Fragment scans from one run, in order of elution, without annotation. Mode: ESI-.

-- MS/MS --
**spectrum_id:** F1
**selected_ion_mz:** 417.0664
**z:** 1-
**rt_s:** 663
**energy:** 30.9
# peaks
(107.0357 18)|(119.0120 7)|(128.0335 8)|(146.0370 5)|(288.9773 6)|
(300.0899 5)|(302.0808 10)|(329.0874 100)|(330.0894 19)|(362.0756 5)

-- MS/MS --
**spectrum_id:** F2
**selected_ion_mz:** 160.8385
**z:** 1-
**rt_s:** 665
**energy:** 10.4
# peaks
(118.0244 36)|(118.9798 13)|(119.0102 31)|(119.0328 5)|(134.9807 4)|
(160.8362 100)

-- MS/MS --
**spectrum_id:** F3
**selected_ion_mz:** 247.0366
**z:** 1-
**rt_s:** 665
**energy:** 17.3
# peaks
(175.0421 23)|(177.0499 25)|(188.0521 37)|(191.0291 100)

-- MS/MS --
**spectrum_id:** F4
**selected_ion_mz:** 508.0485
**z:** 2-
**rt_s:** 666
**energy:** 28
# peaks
(146.0217 8)|(406.0711 5)|(420.0648 21)|(420.5716 28)|(421.0691 11)|
(421.5746 4)|(437.0462 6)|(484.0586 6)|(796.1490 6)|(811.1360 11)|
(812.1389 7)|(840.0077 4)|(840.1394 100)|(841.0503 9)|(841.1375 54)|
(842.1085 8)|(842.1445 17)|(843.1469 5)

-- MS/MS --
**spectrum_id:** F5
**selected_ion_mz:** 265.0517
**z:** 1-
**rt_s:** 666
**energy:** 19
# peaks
(110.9842 5)|(111.0059 100)|(112.0099 8)

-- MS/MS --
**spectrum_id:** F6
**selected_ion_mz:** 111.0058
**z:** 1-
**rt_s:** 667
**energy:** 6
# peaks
(111.0016 100)

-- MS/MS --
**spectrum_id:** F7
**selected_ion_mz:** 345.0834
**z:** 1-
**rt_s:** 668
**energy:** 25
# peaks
(107.0318 16)|(115.0513 7)|(119.0146 100)|(120.0422 11)|(137.0268 9)|
(153.0997 8)|(168.0042 9)|(175.0397 14)|(184.1380 12)|(196.0716 8)|
(212.0650 8)|(245.0888 9)|(248.9667 12)|(253.0307 17)|(254.0090 9)|
(293.1288 9)|(302.0909 9)|(345.0830 51)

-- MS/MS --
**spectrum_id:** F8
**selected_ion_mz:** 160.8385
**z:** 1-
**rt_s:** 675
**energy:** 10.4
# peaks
(103.0495 22)|(118.0249 42)|(119.0329 23)|(134.0192 16)|(145.8840 6)|
(160.8365 100)

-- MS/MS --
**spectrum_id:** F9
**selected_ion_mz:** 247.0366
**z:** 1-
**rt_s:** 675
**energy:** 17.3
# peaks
(123.0094 46)|(145.0064 74)|(156.9496 88)|(210.9662 53)|(223.0341 100)|
(228.9178 41)

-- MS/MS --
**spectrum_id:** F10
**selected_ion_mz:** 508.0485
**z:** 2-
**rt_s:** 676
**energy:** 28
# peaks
(119.0298 7)|(297.0178 5)|(361.5721 6)|(382.0558 7)|(406.5700 7)|
(420.0698 38)|(420.5664 17)|(767.1506 7)|(796.1442 5)|(797.1606 7)|
(805.9243 8)|(811.1411 6)|(812.1281 10)|(839.1321 10)|(840.0054 6)|
(840.1382 100)|(841.1386 53)|(842.1415 13)

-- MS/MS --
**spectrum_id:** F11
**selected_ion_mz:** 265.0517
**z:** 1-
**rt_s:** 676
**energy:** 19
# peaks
(111.0057 100)|(112.0071 8)

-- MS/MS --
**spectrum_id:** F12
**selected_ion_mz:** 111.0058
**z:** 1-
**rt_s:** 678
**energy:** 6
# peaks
(111.0035 100)

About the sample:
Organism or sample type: Homo sapiens
Instrument: Agilent 6550 QTOF
Study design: Case-control metabolomics of follicular fluid from women undergoing IVF, comparing women with unexplained infertility to controls whose male partners had abnormal semen parameters. Samples were analysed by HILIC and reversed-phase LC-MS/MS in positive and negative modes.
Material: follicular fluid
Clinical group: unexplained infertility
Method: HILIC negative mode
Sample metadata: sample source: Follicular fluid; fertility status: UI
Project: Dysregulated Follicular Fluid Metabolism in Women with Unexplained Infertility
